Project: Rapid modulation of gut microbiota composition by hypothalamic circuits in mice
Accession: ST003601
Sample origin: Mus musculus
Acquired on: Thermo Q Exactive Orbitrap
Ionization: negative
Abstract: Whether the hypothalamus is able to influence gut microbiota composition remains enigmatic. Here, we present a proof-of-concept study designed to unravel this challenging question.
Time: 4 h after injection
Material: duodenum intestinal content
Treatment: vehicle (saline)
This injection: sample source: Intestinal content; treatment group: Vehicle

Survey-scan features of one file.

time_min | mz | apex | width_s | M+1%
19.16 | 154.997 | 4.6e4 | 81 | -
19.16 | 169.063 | 2.8e4 | 39 | -
19.16 | 73.971 | 2.8e4 | 22 | -
19.16 | 214.898 | 2.7e4 | 26 | -
19.21 | 170.834 | 8.2e5 | 22 | 6
19.21 | 90.981 | 4.0e5 | 58 | -
19.21 | 197.853 | 3.9e5 | 22 | -
19.21 | 199.850 | 1.5e5 | 19 | -
19.21 | 201.849 | 8.0e4 | 16 | -
19.21 | 116.908 | 5.5e4 | 235 | -
19.21 | 467.301 | 5.4e4 | 254 | -
19.27 | 168.837 | 5.4e5 | 22 | -
19.27 | 195.856 | 3.2e5 | 22 | -
19.27 | 174.830 | 1.7e5 | 19 | -
19.27 | 176.827 | 5.5e4 | 16 | -
19.27 | 220.963 | 3.1e4 | 48 | -
19.27 | 90.972 | 3.1e4 | 26 | -
19.27 | 264.934 | 3.1e4 | 61 | -
19.27 | 292.987 | 3.0e4 | 42 | -
19.32 | 171.987 | 3.9e4 | 90 | -
19.32 | 187.942 | 3.2e4 | 29 | -
19.32 | 163.930 | 3.0e4 | 22 | -
19.38 | 128.879 | 5.0e4 | 93 | -
19.38 | 265.877 | 3.8e4 | 32 | -
19.43 | 159.966 | 4.8e4 | 87 | -
19.43 | 114.991 | 4.7e4 | 97 | -
19.43 | 256.937 | 2.4e4 | 52 | -
19.48 | 68.996 | 3.6e5 | 65 | -
19.48 | 136.911 | 4.8e4 | 164 | -
19.48 | 259.816 | 4.6e4 | 48 | -
19.48 | 187.853 | 4.1e4 | 26 | -
19.48 | 135.922 | 3.5e4 | 81 | -
19.48 | 281.248 | 2.9e4 | 26 | -
19.54 | 216.877 | 8.4e5 | 84 | -
19.54 | 161.877 | 3.7e5 | 100 | -
19.54 | 91.028 | 3.2e5 | 23 | -
19.54 | 186.898 | 1.7e5 | 81 | -
19.54 | 91.031 | 7.7e4 | 29 | -
19.54 | 210.868 | 5.0e4 | 58 | -
19.54 | 343.894 | 4.6e4 | 94 | -
19.54 | 143.036 | 3.3e4 | 68 | -
19.54 | 209.920 | 3.2e4 | 29 | -
19.54 | 173.966 | 3.2e4 | 52 | -
19.54 | 191.930 | 2.8e4 | 29 | -
19.54 | 311.223 | 2.7e4 | 19 | -
19.59 | 195.906 | 2.8e4 | 36 | -
19.64 | 225.000 | 6.0e4 | 107 | -
19.64 | 162.057 | 3.7e4 | 71 | -
19.64 | 245.054 | 3.7e4 | 32 | -
19.64 | 191.863 | 3.4e4 | 90 | -
19.64 | 239.078 | 2.9e4 | 29 | -
19.70 | 241.899 | 4.2e5 | 81 | -
19.70 | 122.895 | 1.3e5 | 77 | -
19.70 | 231.944 | 1.0e5 | 84 | -
19.70 | 168.888 | 9.7e4 | 77 | -
19.70 | 142.997 | 4.2e4 | 94 | -
19.70 | 173.094 | 4.0e4 | 45 | -
19.75 | 91.028 | 3.8e5 | 61 | -
19.75 | 68.995 | 3.2e5 | 19 | -
19.75 | 141.869 | 2.2e5 | 97 | -
19.75 | 228.999 | 1.9e5 | 113 | -
19.75 | 316.921 | 3.9e4 | 68 | -
19.75 | 237.950 | 3.1e4 | 19 | -
19.75 | 165.837 | 2.7e4 | 29 | -
19.86 | 159.880 | 5.5e5 | 107 | -
19.86 | 171.079 | 5.7e4 | 65 | -
19.86 | 157.884 | 4.8e4 | 55 | -
19.86 | 187.935 | 3.9e4 | 23 | -
19.92 | 90.982 | 2.6e5 | 16 | -
19.92 | 212.885 | 1.9e5 | 84 | -
19.92 | 92.929 | 7.7e4 | 103 | -
19.92 | 204.925 | 7.5e4 | 77 | -
19.92 | 107.995 | 4.4e4 | 87 | -
19.92 | 119.036 | 2.4e4 | 23 | -
19.97 | 182.997 | 9.4e4 | 48 | -
19.97 | 63.993 | 7.3e4 | 148 | -
19.97 | 188.895 | 6.7e4 | 26 | -
19.97 | 265.950 | 5.9e4 | 184 | -
19.97 | 238.932 | 4.0e4 | 42 | -
19.97 | 192.034 | 3.3e4 | 32 | -
20.02 | 143.866 | 1.3e5 | 74 | -
20.02 | 96.010 | 6.1e4 | 77 | -
20.02 | 217.878 | 4.2e4 | 39 | -
20.02 | 209.949 | 4.0e4 | 77 | -
20.02 | 154.063 | 2.8e4 | 35 | -
20.07 | 243.899 | 1.6e5 | 81 | -
20.07 | 295.228 | 3.7e4 | 74 | -
20.07 | 313.098 | 3.1e4 | 125 | -
20.07 | 255.233 | 2.6e4 | 26 | -
20.13 | 245.895 | 6.9e4 | 77 | -
20.13 | 187.872 | 5.8e4 | 65 | -
20.13 | 124.892 | 4.8e4 | 55 | -
20.18 | 91.028 | 3.3e5 | 16 | -
20.18 | 190.859 | 1.2e5 | 74 | -
20.18 | 451.270 | 3.3e4 | 81 | -
20.24 | 90.981 | 4.1e5 | 26 | -
20.24 | 188.862 | 2.3e5 | 90 | -
20.24 | 254.015 | 1.8e5 | 19 | -
20.24 | 112.042 | 3.6e4 | 26 | -
20.24 | 165.838 | 2.6e4 | 13 | -
